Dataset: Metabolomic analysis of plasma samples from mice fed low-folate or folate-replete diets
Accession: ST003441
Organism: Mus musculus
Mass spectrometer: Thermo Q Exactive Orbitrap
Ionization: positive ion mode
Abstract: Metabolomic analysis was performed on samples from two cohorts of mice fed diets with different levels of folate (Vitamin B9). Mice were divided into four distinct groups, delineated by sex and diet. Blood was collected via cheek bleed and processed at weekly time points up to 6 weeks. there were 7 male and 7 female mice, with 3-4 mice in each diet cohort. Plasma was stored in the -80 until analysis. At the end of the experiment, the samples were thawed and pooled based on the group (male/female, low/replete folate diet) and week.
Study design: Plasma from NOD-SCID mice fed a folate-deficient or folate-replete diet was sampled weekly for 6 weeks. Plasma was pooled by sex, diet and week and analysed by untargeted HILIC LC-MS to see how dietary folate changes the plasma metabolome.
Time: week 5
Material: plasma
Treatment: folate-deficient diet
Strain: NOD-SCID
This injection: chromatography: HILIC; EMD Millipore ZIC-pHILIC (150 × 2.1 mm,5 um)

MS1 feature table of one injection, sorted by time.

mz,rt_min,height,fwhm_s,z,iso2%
959.755,18.03,1.4e5,26,-,-
214.028,18.03,1.4e5,21,-,-
362.022,18.03,1.4e5,26,-,-
855.764,18.03,1.3e5,27,-,-
234.821,18.03,1.2e5,8,-,-
219.195,18.03,9.7e4,10,-,-
252.025,18.05,6.3e5,21,-,-
625.785,18.05,3.2e5,23,-,-
665.819,18.05,2.5e5,17,-,-
749.799,18.05,2.0e5,25,-,-
158.154,18.05,1.9e5,278,-,-
886.764,18.05,1.5e5,25,-,-
740.782,18.05,1.3e5,25,-,-
848.717,18.05,1.1e5,25,-,-
296.051,18.07,4.7e5,22,-,-
932.701,18.07,1.6e5,13,-,-
250.177,18.07,1.0e5,17,-,-
140.118,18.07,9.1e4,117,-,-
208.001,18.07,7.7e4,12,-,-
256.059,18.09,3.2e5,25,-,-
128.938,18.09,2.2e5,17,-,-
253.059,18.09,1.7e5,25,-,-
203.223,18.11,3.5e5,175,-,-
180.964,18.11,1.7e5,26,-,-
762.763,18.11,1.3e5,7,-,-
145.985,18.11,1.2e5,95,-,-
948.763,18.11,1.0e5,9,-,-
140.971,18.13,1.7e5,27,-,-
103.955,18.13,1.5e5,280,-,-
125.107,18.13,9.4e4,114,-,-
236.073,18.15,3.0e5,152,-,-
795.736,18.17,1.1e5,8,-,-
126.103,18.21,2.9e5,266,-,-
316.188,18.21,9.4e4,13,-,-
129.139,18.21,7.0e4,109,-,-
620.818,18.25,7.2e4,5,-,-
142.097,18.25,6.9e4,112,-,-
536.836,18.27,1.8e5,10,-,-
642.800,18.27,1.0e5,8,-,-
576.828,18.27,9.9e4,6,-,-
408.890,18.27,6.3e4,5,-,-
258.936,18.29,6.0e5,11,-,-
324.908,18.29,5.0e5,10,-,-
364.900,18.29,3.2e5,10,-,-
430.872,18.29,2.9e5,11,-,-
228.007,18.29,2.7e5,19,-,-
470.864,18.29,1.8e5,11,-,-
192.965,18.29,1.8e5,13,-,-
152.972,18.29,9.4e4,13,-,-
112.980,18.31,4.6e5,15,-,-
348.926,18.31,1.1e5,7,-,-
608.776,18.31,9.8e4,7,-,-
182.949,18.31,9.4e4,18,-,-
414.898,18.31,8.7e4,7,-,-
630.782,18.31,7.7e4,6,-,-
418.856,18.31,6.5e4,7,-,-
454.890,18.31,6.1e4,6,-,-
250.891,18.33,5.7e5,11,-,-
462.820,18.33,2.5e5,12,-,-
568.784,18.33,1.7e5,11,-,-
502.813,18.33,1.6e5,12,-,-
242.962,18.33,1.2e5,9,-,-
308.934,18.33,8.2e4,7,-,-
334.874,18.33,7.3e4,9,-,-
290.884,18.35,7.4e5,12,-,-
356.855,18.35,4.4e5,13,-,-
396.848,18.35,3.7e5,12,-,-
184.920,18.35,2.2e5,44,-,-
138.919,18.35,1.2e5,26,-,-
584.758,18.35,1.1e5,7,-,-
212.081,18.35,7.3e4,18,-,-
440.838,18.35,6.9e4,6,-,-
199.169,18.35,6.9e4,102,-,-
146.926,18.37,3.1e5,19,-,-
412.822,18.37,2.5e5,29,-,-
429.239,18.37,8.5e4,36,-,-
212.012,18.37,7.7e4,19,-,-
457.271,18.37,7.6e4,39,-,-
478.794,18.39,2.1e5,12,-,-
218.103,18.39,1.5e5,21,-,-
518.786,18.39,9.5e4,11,-,-
372.829,18.41,3.3e5,29,-,-
534.761,18.41,9.5e4,16,-,-
308.856,18.41,9.2e4,29,-,-
600.732,18.41,9.0e4,16,-,-
251.048,18.41,6.1e4,7,-,-
78.956,18.43,4.7e5,18,-,-
494.768,18.43,1.9e5,22,-,-
224.912,18.43,1.3e5,24,-,-
422.176,18.43,8.0e4,38,-,-
252.055,18.43,7.3e4,39,-,-
374.827,18.43,7.2e4,17,-,-
173.057,18.43,6.5e4,11,-,-
428.796,18.45,1.9e5,24,-,-
232.040,18.45,1.0e5,28,-,-
277.095,18.45,8.1e4,35,-,-
200.921,18.45,6.5e4,18,-,-
306.858,18.47,4.8e5,29,-,-
388.803,18.47,2.8e5,23,-,-
200.894,18.47,2.4e5,26,-,-
229.119,18.47,7.7e4,24,-,-
472.786,18.47,6.2e4,18,-,-
251.054,18.49,7.5e5,49,-,-
162.899,18.49,6.5e5,23,-,-
198.923,18.49,5.3e5,19,-,-
338.806,18.49,2.9e5,17,-,-
404.777,18.49,2.6e5,18,-,-
510.742,18.49,1.7e5,19,-,-
284.837,18.49,1.2e5,21,-,-
390.801,18.49,8.4e4,19,-,-
250.064,18.49,7.9e4,36,-,-
632.679,18.49,6.9e4,15,-,-
96.928,18.51,1.8e5,15,-,-
354.779,18.51,1.1e5,15,-,-
460.744,18.51,1.0e5,13,-,-
288.006,18.51,9.9e4,21,-,-
542.690,18.51,7.0e4,11,-,-
253.052,18.51,7.0e4,43,-,-
282.839,18.53,5.7e5,21,-,-
210.089,18.53,1.2e5,27,-,-
314.787,18.53,9.7e4,10,-,-
550.735,18.53,8.6e4,21,-,-
406.775,18.53,8.0e4,15,-,-
616.705,18.53,7.6e4,21,-,-
444.770,18.55,1.6e5,19,-,-
216.868,18.55,1.5e5,18,-,-
526.716,18.55,1.3e5,16,-,-
300.811,18.55,1.2e5,15,-,-
340.804,18.55,9.5e4,13,-,-
382.796,18.55,8.5e4,15,-,-
488.760,18.55,7.6e4,15,-,-
298.813,18.57,3.8e5,15,-,-
420.751,18.57,1.3e5,15,-,-
266.151,18.57,8.6e4,29,-,-
322.832,18.59,4.4e5,23,-,-
462.742,18.59,6.3e4,9,-,-
332.162,18.61,9.5e4,35,-,-
160.967,18.61,9.0e4,46,-,-
324.830,18.63,1.1e5,21,-,-
268.864,18.63,9.0e4,28,-,-
266.865,18.70,5.7e5,29,-,-
385.153,18.70,7.1e4,107,-,-
237.911,18.72,6.6e4,103,-,-
249.185,18.72,6.1e4,5,-,-
421.173,18.74,3.2e5,47,-,-
461.138,18.74,8.3e4,40,-,-
250.891,18.78,4.5e5,28,-,-
202.918,18.78,9.7e4,35,-,-
284.867,18.78,7.2e4,32,-,-
758.714,18.78,6.1e4,11,-,-
168.946,18.86,1.5e5,79,-,-
218.896,18.86,9.4e4,28,-,-
212.012,18.88,1.3e5,13,-,-
308.883,18.88,7.0e4,28,-,-
215.223,18.92,6.2e4,109,-,-
234.918,18.94,3.5e5,69,-,-
209.069,18.94,1.1e5,80,-,-
212.175,18.96,1.2e5,9,-,-
205.086,18.96,1.2e5,79,-,-
74.060,19.00,9.7e4,114,-,-
175.090,19.02,7.8e4,112,-,-
600.283,19.02,6.6e4,67,-,-
129.066,19.04,7.7e4,106,-,-
268.893,19.06,7.4e4,73,-,-
212.078,19.06,7.1e4,55,-,-
181.939,19.08,7.4e4,44,-,-
172.133,19.14,7.4e5,115,-,-
162.076,19.14,7.1e4,109,-,-
277.199,19.14,6.7e4,103,-,-
226.180,19.16,8.1e4,103,-,-
141.051,19.16,7.6e4,87,-,-
673.229,19.18,8.2e4,106,-,-
128.071,19.18,8.1e4,106,-,-
296.051,19.18,6.8e4,74,-,-
228.196,19.20,2.6e5,113,-,-
226.937,19.20,9.8e4,73,-,-
390.877,19.20,6.7e4,72,-,-
251.000,19.20,6.2e4,108,-,-
212.178,19.22,1.4e5,13,-,-
138.055,19.22,7.8e4,108,-,-
186.124,19.24,1.5e5,255,-,-
164.930,19.24,7.5e4,72,-,-
292.908,19.24,6.4e4,56,-,-
366.210,19.24,6.2e4,9,-,-
168.138,19.26,1.9e5,113,-,-
173.137,19.26,8.8e4,109,-,-
163.133,19.26,8.7e4,113,-,-
151.112,19.26,7.4e4,107,-,-
151.096,19.26,6.3e4,87,-,-
212.081,19.28,1.4e5,81,-,-
207.124,19.28,6.5e4,112,-,-
296.926,19.30,1.5e5,68,-,-
86.060,19.30,1.2e5,109,-,-
173.117,19.30,9.7e4,106,-,-
892.859,19.32,6.8e4,15,-,-
163.075,19.34,7.8e4,114,-,-
252.025,19.34,6.6e4,72,-,-
74.096,19.36,1.1e5,121,-,-
378.874,19.36,6.3e4,70,-,-
162.929,19.38,1.1e5,62,-,-
155.107,19.40,2.6e5,114,-,-
186.944,19.40,2.0e5,70,-,-
329.005,19.40,1.9e5,380,-,-
166.975,19.40,9.7e4,73,-,-
462.146,19.40,9.6e4,114,-,-
202.922,19.42,1.7e5,72,-,-
212.013,19.42,1.5e5,55,-,-
168.069,19.44,4.7e5,44,-,-
149.060,19.44,9.2e4,95,-,-
158.081,19.44,6.0e4,63,-,-
152.047,19.46,3.1e5,116,-,-
212.103,19.46,2.8e5,81,-,-
199.181,19.46,9.5e4,114,-,-
219.174,19.46,7.9e4,108,-,-
164.067,19.49,9.3e4,87,-,-
144.066,19.49,7.7e4,105,-,-
128.082,19.49,7.0e4,107,-,-
365.206,19.51,1.7e5,95,-,-
150.027,19.51,1.4e5,440,-,-
382.876,19.51,6.7e4,49,-,-
420.332,19.51,6.4e4,52,-,-
383.217,19.53,3.0e5,89,-,-
257.968,19.53,7.6e4,50,-,-
126.066,19.55,6.3e4,81,-,-
235.913,19.59,2.5e5,112,-,-
212.175,19.59,1.5e5,16,-,-
893.145,19.61,8.0e4,24,-,-
384.221,19.61,7.5e4,106,-,-
400.886,19.61,6.8e4,41,-,-
445.164,19.63,4.0e5,53,-,-
136.950,19.63,8.5e4,64,-,-
139.050,19.65,1.1e5,92,-,-
244.933,19.65,6.6e4,64,-,-
257.149,19.67,1.3e5,110,-,-
311.944,19.67,1.2e5,40,-,-
249.185,19.67,7.6e4,70,-,-
304.899,19.67,6.7e4,58,-,-
215.094,19.69,1.7e5,87,-,-
113.071,19.71,9.0e4,115,-,-
406.202,19.71,7.7e4,68,-,-
212.078,19.71,7.4e4,18,-,-
236.081,19.71,7.2e4,60,-,-
256.983,19.71,6.4e4,45,-,-
123.040,19.73,2.6e5,86,-,-
111.055,19.73,1.3e5,260,-,-
375.937,19.73,1.2e5,43,-,-
116.071,19.73,1.1e5,94,-,-
139.018,19.73,7.6e4,52,-,-
104.071,19.75,2.9e5,77,-,-
273.960,19.75,8.3e4,56,-,-
434.334,19.75,7.2e4,108,-,-
170.117,19.75,6.7e4,108,-,-
212.106,19.77,3.5e5,92,-,-
327.008,19.77,2.2e5,380,-,-
212.033,19.77,1.5e5,73,-,-
261.121,19.77,1.1e5,53,-,-
274.932,19.77,9.8e4,51,-,-
82.014,19.77,8.1e4,73,-,-
171.138,19.77,7.9e4,113,-,-
119.090,19.77,7.5e4,112,-,-
351.937,19.79,1.7e5,53,-,-
172.116,19.79,1.3e5,110,-,-
212.179,19.79,1.1e5,10,-,-
378.900,19.79,1.0e5,41,-,-
212.127,19.79,9.3e4,91,-,-
212.112,19.79,8.0e4,56,-,-
100.024,19.79,8.0e4,73,-,-
203.053,19.79,7.5e4,43,-,-
137.096,19.79,6.2e4,90,-,-
374.903,19.81,2.9e5,56,-,-
97.991,19.81,1.3e5,85,-,-
313.175,19.81,1.3e5,78,-,-
297.960,19.81,1.1e5,57,-,-
396.915,19.81,6.5e4,44,-,-
88.076,19.83,6.7e5,291,-,-
194.118,19.83,2.5e5,102,-,-
193.095,19.83,1.7e5,52,-,-
274.944,19.83,1.4e5,57,-,-
193.134,19.83,1.1e5,107,-,-
154.044,19.83,1.1e5,114,-,-
446.167,19.83,7.6e4,55,-,-
195.123,19.83,7.3e4,97,-,-
120.972,19.83,6.4e4,66,-,-
96.064,19.83,6.1e4,108,-,-
428.275,19.85,6.3e4,60,-,-
143.040,19.87,2.5e5,87,-,-
240.142,19.87,7.8e4,80,-,-
178.123,19.87,6.6e4,109,-,-
235.080,19.89,5.5e5,63,-,-
400.243,19.89,1.5e5,95,-,-
274.994,19.89,7.8e4,47,-,-
109.076,19.89,7.5e4,115,-,-
156.138,19.89,7.0e4,101,-,-
96.957,19.89,6.7e4,66,-,-
219.195,19.89,6.2e4,107,-,-
318.938,19.91,6.8e4,27,-,-
212.081,19.93,1.3e5,9,-,-
582.272,19.93,6.8e4,73,-,-
239.139,19.95,5.3e5,87,-,-
236.073,19.95,3.7e5,63,-,-
438.841,19.95,1.1e5,56,-,-
893.002,19.95,9.9e4,7,-,-
119.040,19.95,9.7e4,56,-,-
217.107,19.95,8.1e4,112,-,-
122.006,19.95,7.3e4,55,-,-
202.069,19.95,6.8e4,58,-,-
422.866,19.95,6.6e4,63,-,-
152.128,19.97,2.6e5,518,-,-
109.101,19.97,1.6e5,109,-,-
241.154,19.97,1.5e5,89,-,-
198.001,19.97,1.5e5,62,-,-
452.880,19.97,1.3e5,44,-,-
197.017,19.97,1.2e5,50,-,-
208.191,19.97,8.3e4,116,-,-
331.002,19.97,8.2e4,94,-,-
1093.921,27.08,6.6e4,2,-,-
1081.757,27.09,6.1e4,2,-,-
1083.725,27.10,8.0e4,2,-,-
1091.662,27.13,6.4e4,3,-,-
1029.330,27.18,6.1e4,1,-,-
1041.661,27.19,7.0e4,1,-,-
1025.879,27.21,7.5e4,2,-,-
1097.591,27.22,7.1e4,1,-,-
1089.904,27.23,1.1e5,3,-,-
1050.454,27.24,6.4e4,2,2,-
1041.017,27.25,6.5e4,3,-,-
1089.534,27.27,6.5e4,5,-,-
1091.409,27.28,7.8e4,3,-,-
1075.753,27.29,7.0e4,1,-,-
1091.776,27.29,7.5e4,2,-,-
1059.504,27.29,6.9e4,2,-,-
1041.340,27.30,7.0e4,2,-,-
1089.155,27.31,6.1e4,4,2,-
1044.792,27.32,8.2e4,1,-,-
1091.907,27.32,7.6e4,2,-,-
1079.852,27.32,6.4e4,2,-,-
1092.651,27.33,7.8e4,2,-,-
1069.165,27.33,7.1e4,1,-,-
1079.442,27.34,1.1e5,2,-,-
1091.286,27.35,7.0e4,3,2,-
1081.363,27.35,6.1e4,3,-,-
1089.660,27.35,8.0e4,2,-,-
1015.649,27.36,8.9e4,1,-,-
1089.784,27.37,9.7e4,2,-,-
1066.465,27.37,8.3e4,1,-,-
1096.601,27.37,6.2e4,2,-,-
1001.570,27.37,6.1e4,3,-,-
1097.547,27.39,6.4e4,1,-,-
1093.197,27.40,7.0e4,3,-,-
1064.608,27.43,6.6e4,2,-,-
1042.006,27.43,6.6e4,7,-,-
1062.282,27.44,6.2e4,3,-,-
1064.331,27.44,6.1e4,2,-,-
1080.693,27.44,6.0e4,2,-,-
1074.743,27.45,6.6e4,2,-,-
1037.681,27.45,6.4e4,2,-,-
1095.277,27.45,8.2e4,3,-,-
1082.547,27.45,6.7e4,3,-,-
1044.762,27.45,6.4e4,3,-,-
1092.159,27.46,1.0e5,7,-,-
1074.975,27.46,9.3e4,3,-,-
1089.406,27.47,1.8e5,3,-,-
1092.283,27.47,1.1e5,3,-,-
1090.037,27.47,6.9e4,5,-,-
1089.781,27.47,1.6e5,3,-,-
1089.657,27.47,1.6e5,10,-,-
1096.898,27.47,8.3e4,2,-,-
1095.658,27.47,7.2e4,4,-,-
1097.535,27.47,6.6e4,2,-,-
1035.764,27.48,6.7e4,2,-,-
1062.058,27.48,6.6e4,2,-,-
1091.534,27.49,1.6e5,10,-,-
1071.268,27.49,7.3e4,2,-,-
1099.634,27.49,1.1e5,1,-,-
1099.848,27.49,8.7e4,2,-,-
1095.021,27.49,8.2e4,2,-,-
1032.218,27.49,6.0e4,2,-,-
1089.530,27.50,2.0e5,4,-,-
1089.282,27.50,2.0e5,3,-,-
1096.048,27.50,8.0e4,2,2,-
1064.052,27.51,9.3e4,2,-,-
1092.407,27.51,9.3e4,7,-,-
1047.672,27.51,8.7e4,3,-,-
1035.177,27.51,9.3e4,2,-,-
1086.095,27.51,9.1e4,1,-,-
1041.501,27.51,8.5e4,3,3,-
1029.857,27.51,6.2e4,3,-,-
1091.660,27.52,1.6e5,6,-,-
1091.784,27.52,1.6e5,10,-,-
1051.687,27.52,8.0e4,2,-,-
1095.149,27.52,1.1e5,2,-,-
1041.334,27.52,8.7e4,3,-,-
1058.109,27.52,8.6e4,2,-,-
1050.074,27.52,8.0e4,2,-,-
1074.898,27.53,9.9e4,3,-,-
1065.979,27.53,9.0e4,2,-,-
1035.050,27.53,7.5e4,2,-,-
1033.491,27.53,6.7e4,3,-,-
1099.328,27.53,6.5e4,3,-,-
1092.277,27.53,1.4e5,2,-,-
